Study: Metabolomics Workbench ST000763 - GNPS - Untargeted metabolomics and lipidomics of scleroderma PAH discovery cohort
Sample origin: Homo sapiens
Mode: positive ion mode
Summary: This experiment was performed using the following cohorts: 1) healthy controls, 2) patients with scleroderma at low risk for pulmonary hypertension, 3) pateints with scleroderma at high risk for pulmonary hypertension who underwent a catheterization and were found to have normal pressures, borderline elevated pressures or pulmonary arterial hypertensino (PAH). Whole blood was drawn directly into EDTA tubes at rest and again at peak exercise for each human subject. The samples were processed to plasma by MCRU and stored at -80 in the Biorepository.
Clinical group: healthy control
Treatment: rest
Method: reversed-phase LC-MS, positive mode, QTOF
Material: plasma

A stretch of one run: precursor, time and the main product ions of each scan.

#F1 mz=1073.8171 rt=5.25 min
No.	mass	RA [%]
1	723.540	100
2	1073.814	56
3	664.466	15
4	724.548	9
5	540.473	5

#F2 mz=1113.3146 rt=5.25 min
No.	mass	RA [%]
1	1113.301	100
2	723.539	96
3	724.547	24
4	1082.302	20
5	664.469	17
6	802.512	10
7	665.464	8
8	725.542	5
9	801.502	4
10	540.470	3
11	1083.306	3

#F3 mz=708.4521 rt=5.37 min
No.	mass	RA [%]
1	88.113	100
2	621.348	34
3	184.074	20
4	506.493	16
5	488.489	15
6	678.993	15
7	649.491	15
8	706.263	7
9	525.516	7
10	690.570	6
11	567.444	6
12	593.513	6
13	704.519	5
14	259.206	5

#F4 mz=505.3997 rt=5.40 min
No.	mass	RA [%]
1	59.064	100
2	470.377	38
3	115.098	13
4	422.229	6
5	371.312	6

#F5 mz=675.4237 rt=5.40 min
No.	mass	RA [%]
1	675.424	100
2	184.074	79
3	617.174	3

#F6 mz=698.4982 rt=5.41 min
No.	mass	RA [%]
1	698.502	100
2	653.443	42
3	119.085	15
4	689.575	6
5	639.487	5
6	639.458	4
7	385.294	4
8	267.267	3
9	515.481	3
10	689.547	3
11	594.161	2
12	489.490	2
13	519.388	1

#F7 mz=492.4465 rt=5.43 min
No.	mass	RA [%]
1	429.372	100
2	102.128	84
3	475.294	25
4	447.345	21
5	363.172	15
6	419.233	14
7	307.109	8
8	165.091	7
9	419.260	5
10	411.093	5
11	60.082	5
12	100.115	4
13	149.022	4
14	475.318	3
15	369.012	3
16	57.072	3

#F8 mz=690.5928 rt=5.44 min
No.	mass	RA [%]
1	184.073	100
2	185.076	26
3	672.551	5
4	124.999	3

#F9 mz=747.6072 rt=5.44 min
No.	mass	RA [%]
1	689.558	100
2	747.604	53
3	184.073	32

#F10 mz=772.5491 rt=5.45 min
No.	mass	RA [%]
1	772.544	100
2	184.072	11
3	712.544	11
4	653.483	2
5	714.535	2
6	754.554	2
7	711.535	1
8	713.487	1
9	742.546	1
10	754.512	1
11	753.504	1
12	749.569	1
13	741.029	1
14	741.531	1
15	653.455	1
16	652.450	1
17	652.481	1

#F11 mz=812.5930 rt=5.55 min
No.	mass	RA [%]
1	754.534	100
2	184.073	16
3	627.522	8
4	752.517	6

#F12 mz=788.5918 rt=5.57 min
No.	mass	RA [%]
1	730.535	100
2	788.581	48
3	184.073	15

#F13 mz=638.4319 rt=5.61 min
No.	mass	RA [%]
1	621.306	100
2	638.433	74
3	509.189	22
4	88.113	17
5	565.247	14
6	335.171	5

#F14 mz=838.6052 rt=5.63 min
No.	mass	RA [%]
1	780.555	100
2	838.608	25
3	184.073	12

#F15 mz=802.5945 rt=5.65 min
No.	mass	RA [%]
1	219.174	100
2	220.178	66
3	785.529	38
4	619.469	8
5	743.463	8
6	729.468	6
7	203.143	4

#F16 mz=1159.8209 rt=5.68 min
No.	mass	RA [%]
1	1159.809	100
2	778.532	53
3	725.553	46
4	756.550	43
5	814.532	14
6	802.541	12
7	779.535	10
8	779.514	9
9	757.567	9
10	779.556	8
11	768.045	7
12	666.486	7
13	726.536	6
14	726.568	6
15	719.449	5
16	711.572	5
17	780.529	5
18	807.545	4
19	767.517	4
20	755.481	4
21	184.076	4
22	757.537	4

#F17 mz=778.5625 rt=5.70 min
No.	mass	RA [%]
1	719.461	100
2	595.469	82
3	573.489	17
4	146.982	8
5	184.074	7

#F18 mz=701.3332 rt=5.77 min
No.	mass	RA [%]
1	184.073	100

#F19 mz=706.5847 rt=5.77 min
No.	mass	RA [%]
1	706.581	100
2	184.073	34
3	185.076	16
4	186.078	12
5	187.081	2
6	688.569	1

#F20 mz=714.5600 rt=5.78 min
No.	mass	RA [%]
1	703.572	100
2	666.483	37
3	184.073	33
4	714.552	29
5	542.489	21
6	573.487	12
7	704.574	10
8	667.479	4

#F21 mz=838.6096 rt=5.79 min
No.	mass	RA [%]
1	780.553	100
2	838.606	20
3	184.073	12

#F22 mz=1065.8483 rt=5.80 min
No.	mass	RA [%]
1	703.570	100
2	725.555	73
3	1065.843	31
4	666.482	18
5	184.073	16
6	704.580	7
7	542.494	6
8	726.549	4

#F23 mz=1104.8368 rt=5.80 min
No.	mass	RA [%]
1	703.573	100
2	725.558	93
3	1104.834	57
4	704.585	26
5	184.070	16
6	666.479	15
7	726.563	15
8	780.545	14
9	804.539	14
10	542.495	11
11	782.552	11
12	802.541	9
13	806.571	5
14	727.579	5

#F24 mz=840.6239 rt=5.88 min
No.	mass	RA [%]
1	782.568	100
2	184.073	13

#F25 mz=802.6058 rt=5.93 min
No.	mass	RA [%]
1	744.553	100
2	219.175	46
3	184.073	34
4	743.458	29
5	619.470	29
6	220.179	20
7	785.532	9

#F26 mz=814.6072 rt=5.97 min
No.	mass	RA [%]
1	756.552	100
2	629.540	48
3	184.073	33
4	628.536	9
5	673.516	7
6	627.533	5

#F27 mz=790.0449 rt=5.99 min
No.	mass	RA [%]
1	732.552	100
2	790.039	22
3	184.073	15
4	756.549	10
5	751.569	4
6	649.534	4

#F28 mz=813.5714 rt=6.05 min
No.	mass	RA [%]
1	628.537	100
2	627.534	14
3	341.306	6
4	342.308	4
5	184.072	3

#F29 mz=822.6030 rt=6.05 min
No.	mass	RA [%]
1	822.595	100
2	764.555	17
3	184.073	15
4	763.485	1
5	806.566	1
6	185.077	1
7	735.559	1
8	740.573	1
9	816.560	1
10	124.999	1

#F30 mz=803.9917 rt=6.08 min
No.	mass	RA [%]
1	783.572	100
2	782.573	93
3	184.073	87
4	784.575	48
5	745.477	45
6	621.490	43
7	185.076	9
8	758.578	4

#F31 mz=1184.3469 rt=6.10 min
No.	mass	RA [%]
1	804.551	100
2	782.565	69
3	1184.333	29
4	805.556	15
5	745.474	9
6	783.573	9
7	184.073	6
8	780.552	6
9	621.490	5
10	828.555	4
11	806.559	4

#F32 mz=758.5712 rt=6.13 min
No.	mass	RA [%]
1	758.563	100
2	184.072	30
3	756.148	5
4	124.999	4
5	496.338	2
6	184.857	2
7	185.167	2
8	86.097	2
9	184.961	2
10	185.064	1
11	502.328	1

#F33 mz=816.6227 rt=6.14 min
No.	mass	RA [%]
1	758.566	100
2	184.072	18
3	782.567	4

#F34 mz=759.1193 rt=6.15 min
No.	mass	RA [%]
1	184.072	100
2	124.999	8
3	185.074	7
4	86.097	3

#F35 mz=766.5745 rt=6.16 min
No.	mass	RA [%]
1	766.569	100
2	758.566	69
3	184.072	28
4	625.507	21
5	624.498	3

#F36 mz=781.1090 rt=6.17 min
No.	mass	RA [%]
1	722.479	100
2	184.073	97
3	598.484	63
4	758.564	63
5	597.480	50
6	721.478	49
7	760.567	45
8	759.572	37
9	761.568	23
10	576.504	16
11	762.577	13
12	146.981	12
13	745.484	9
14	575.499	8
15	621.482	6
16	185.073	6

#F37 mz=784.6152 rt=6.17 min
No.	mass	RA [%]
1	184.072	100
2	185.075	41
3	186.077	17
4	782.066	5
5	124.999	4

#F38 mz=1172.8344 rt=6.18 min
No.	mass	RA [%]
1	780.539	100
2	782.573	65
3	758.563	55
4	804.542	55
5	805.561	41
6	759.567	31
7	758.592	29
8	830.590	22
9	1172.851	20
10	804.566	20
11	783.584	18
12	184.074	18
13	759.595	18
14	598.521	16
15	781.558	13
16	808.589	11
17	760.551	11
18	621.489	10
19	809.580	9
20	805.545	7
21	830.543	7
22	793.559	7

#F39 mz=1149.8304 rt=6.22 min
No.	mass	RA [%]
1	758.566	100
2	759.570	60
3	782.566	48
4	781.554	23
5	1149.837	22
6	780.550	20
7	783.567	19
8	760.570	13
9	184.073	13

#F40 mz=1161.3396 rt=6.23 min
No.	mass	RA [%]
1	780.547	100
2	758.569	95
3	1161.341	68
4	806.563	44
5	782.564	41
6	784.582	34
7	781.555	34
8	759.570	27
9	783.576	23
10	804.546	16
11	184.074	15
12	760.568	11
13	805.557	9
14	721.484	8
15	623.504	6
16	807.562	5
17	597.489	5
18	805.536	3
19	720.551	3

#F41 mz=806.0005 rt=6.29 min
No.	mass	RA [%]
1	785.585	100
2	184.073	87
3	784.582	71
4	747.497	48
5	786.587	46
6	623.499	42
7	601.520	10
8	146.982	4
9	185.077	4
10	804.022	3

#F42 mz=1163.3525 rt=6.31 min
No.	mass	RA [%]
1	784.585	100
2	758.569	54
3	785.586	16
4	1163.339	14
5	184.073	12
6	759.568	7
7	760.573	4
8	786.591	4

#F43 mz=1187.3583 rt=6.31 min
No.	mass	RA [%]
1	806.561	100
2	784.579	69
3	1187.353	54
4	785.587	14
5	807.566	12
6	808.577	12
7	184.072	8
8	809.588	7
9	747.491	6
10	758.572	5
11	830.563	5
12	782.571	5
13	781.548	4
14	747.570	4
15	831.556	4
16	780.552	3

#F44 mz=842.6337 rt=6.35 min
No.	mass	RA [%]
1	784.584	100
2	842.630	26
3	184.073	12

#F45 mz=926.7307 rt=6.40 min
No.	mass	RA [%]
1	784.584	100
2	926.729	52
3	184.073	11
4	866.574	7

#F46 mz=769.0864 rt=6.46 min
No.	mass	RA [%]
1	184.073	100
2	185.077	21
3	753.582	12
4	186.077	9
5	731.598	8
6	735.570	5
7	627.524	5
8	694.517	4
9	734.570	4
10	579.533	3
11	124.999	3

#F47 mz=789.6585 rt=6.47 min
No.	mass	RA [%]
1	730.485	100
2	731.604	69
3	184.073	21
4	606.492	17
5	729.481	9
6	772.581	8
7	784.580	8
8	604.535	4
9	146.981	4
10	605.494	3

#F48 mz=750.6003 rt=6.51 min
No.	mass	RA [%]
1	386.277	100
2	387.280	78
3	609.516	72
4	385.274	51
5	365.263	46
6	364.261	32
7	366.267	21
8	184.073	12
9	732.524	9
10	608.512	7
11	510.288	6
12	509.287	6
13	363.287	4
14	280.273	4
15	607.508	3
16	279.268	3

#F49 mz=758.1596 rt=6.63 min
No.	mass	RA [%]
1	184.074	100
2	185.077	7

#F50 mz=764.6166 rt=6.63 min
No.	mass	RA [%]
1	579.534	100
2	184.073	87
3	186.077	43
4	185.076	43
5	187.081	11

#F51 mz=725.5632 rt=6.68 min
No.	mass	RA [%]
1	362.277	100
2	361.275	80
3	364.261	59
4	584.513	57
5	365.265	46
6	485.284	9
7	707.522	9
8	484.283	6
9	203.180	5
10	583.511	4
11	266.285	4
12	279.269	4
13	280.272	4
14	270.229	3
15	269.226	3
16	267.287	3

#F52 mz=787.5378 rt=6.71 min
No.	mass	RA [%]
1	184.073	100
2	185.076	41
3	785.087	11
4	125.000	8

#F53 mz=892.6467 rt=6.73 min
No.	mass	RA [%]
1	834.597	100
2	184.075	8
3	526.310	4
4	832.564	4
5	810.583	3

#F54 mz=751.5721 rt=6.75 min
No.	mass	RA [%]
1	362.277	100
2	361.273	85
3	610.527	72
4	391.280	64
5	390.276	57
6	733.536	11
7	485.284	10
8	484.278	6
9	388.292	6
10	203.180	5
11	609.529	5
12	465.314	5
13	292.300	4
14	387.290	4
15	464.312	4
16	269.227	4
17	293.305	3
18	306.286	3

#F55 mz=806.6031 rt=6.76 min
No.	mass	RA [%]
1	806.592	100
2	786.593	41
3	184.073	24

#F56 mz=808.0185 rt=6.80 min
No.	mass	RA [%]
1	787.599	100
2	786.598	72
3	184.073	45
4	788.608	44
5	749.510	20
6	625.515	11
7	185.077	5

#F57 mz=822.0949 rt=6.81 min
No.	mass	RA [%]
1	184.072	100
2	811.598	53
3	810.599	42
4	786.611	33
5	788.601	16
6	808.571	15
7	787.610	14
8	788.615	10
9	774.524	9
10	185.078	9
11	773.515	9
12	812.624	9
13	650.507	8
14	822.107	8
15	789.613	7
16	339.279	6
17	809.573	5
18	808.616	5
19	787.635	5
20	774.509	5
21	603.534	5
22	675.529	4

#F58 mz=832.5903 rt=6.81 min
No.	mass	RA [%]
1	832.580	100
2	773.507	14
3	649.514	13
4	184.073	2
5	810.601	2
6	811.607	2
7	774.600	1
8	627.527	1
9	787.616	1
10	146.979	1

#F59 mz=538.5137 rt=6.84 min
No.	mass	RA [%]
1	520.509	100
2	264.268	51
3	538.518	22
4	236.237	22
5	283.049	17
6	505.104	14
7	281.051	13
8	502.498	10
9	521.136	9
10	417.036	7
11	282.280	6
12	282.053	6
13	252.267	5
14	328.967	5

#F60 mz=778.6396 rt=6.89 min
No.	mass	RA [%]
1	720.589	100
2	637.552	47
3	184.072	20

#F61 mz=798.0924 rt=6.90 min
No.	mass	RA [%]
1	184.073	100
2	786.599	37
3	787.604	31
4	608.570	11
5	185.076	7
6	749.506	5
7	625.514	5
8	609.572	4
9	750.515	3
10	125.000	3
11	768.555	3

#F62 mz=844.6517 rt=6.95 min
No.	mass	RA [%]
1	786.599	100
2	184.073	17

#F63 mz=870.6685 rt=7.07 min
No.	mass	RA [%]
1	812.617	100
2	184.073	13
